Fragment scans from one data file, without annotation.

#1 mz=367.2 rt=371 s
LARGE (over 30%) | 59.3 / 74.3 / 77.1 / 84.7 / 94.0 / 113.3 / 120.9 / 127.5 / 197.6 / 221.1

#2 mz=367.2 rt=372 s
LARGE (over 30%) | 183.1 / 367.2
SMALL (up to 10%) | 50.1 / 55.5 / 95.7 / 170.4 / 178.7 / 223.0

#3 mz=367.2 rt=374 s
LARGE (over 30%) | 55.1 / 59.4 / 113.8 / 140.4 / 150.7 / 182.3 / 239.4 / 242.8 / 284.1 / 355.3

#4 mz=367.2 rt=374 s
LARGE (over 30%) | 367.2
MEDIUM (10 to 30%) | 183.1
SMALL (up to 10%) | 207.1 / 216.3

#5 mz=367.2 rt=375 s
LARGE (over 30%) | 367.2
MEDIUM (10 to 30%) | 183.1
SMALL (up to 10%) | 207.1 / 216.3

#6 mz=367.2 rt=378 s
LARGE (over 30%) | 53.8 / 65.3 / 70.8 / 82.2 / 86.0 / 104.8 / 109.4 / 221.1 / 221.1 / 236.1

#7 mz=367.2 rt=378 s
LARGE (over 30%) | 56.4 / 59.6 / 64.1 / 78.6 / 80.2 / 80.3 / 86.5 / 108.7 / 140.1 / 184.2 / 221.1 / 349.3

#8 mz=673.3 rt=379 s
LARGE (over 30%) | 57.1 / 57.5 / 118.2 / 125.6 / 128.1 / 143.1 / 161.1 / 181.5 / 221.1 / 306.2

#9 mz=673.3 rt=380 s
LARGE (over 30%) | 56.5 / 62.1 / 109.2 / 136.1 / 143.1 / 161.1 / 161.9 / 189.1 / 213.1 / 231.1 / 459.4 / 491.4 / 581.7

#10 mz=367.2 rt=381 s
LARGE (over 30%) | 197.1 / 367.2
MEDIUM (10 to 30%) | 62.3 / 89.9 / 115.1 / 134.8 / 183.1 / 221.1 / 284.3
SMALL (up to 10%) | 54.6

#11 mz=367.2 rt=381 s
LARGE (over 30%) | 141.1 / 176.8 / 197.1 / 221.1
MEDIUM (10 to 30%) | 55.0 / 113.9 / 115.1

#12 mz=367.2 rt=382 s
LARGE (over 30%) | 197.1 / 216.3 / 367.2
MEDIUM (10 to 30%) | 183.1
SMALL (up to 10%) | 55.1 / 86.8 / 102.9 / 232.3

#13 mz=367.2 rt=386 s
LARGE (over 30%) | 367.2
MEDIUM (10 to 30%) | 103.0 / 121.1 / 153.7 / 168.0 / 169.1 / 179.1 / 183.1 / 277.1
SMALL (up to 10%) | 112.7

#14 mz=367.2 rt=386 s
LARGE (over 30%) | 63.4 / 74.2 / 83.3 / 94.3 / 115.6 / 258.5 / 258.6 / 276.4

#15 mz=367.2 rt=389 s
LARGE (over 30%) | 52.6 / 59.9 / 71.4 / 84.2 / 97.3 / 100.2 / 100.3 / 119.2 / 124.4 / 170.1 / 221.1 / 283.1 / 300.3
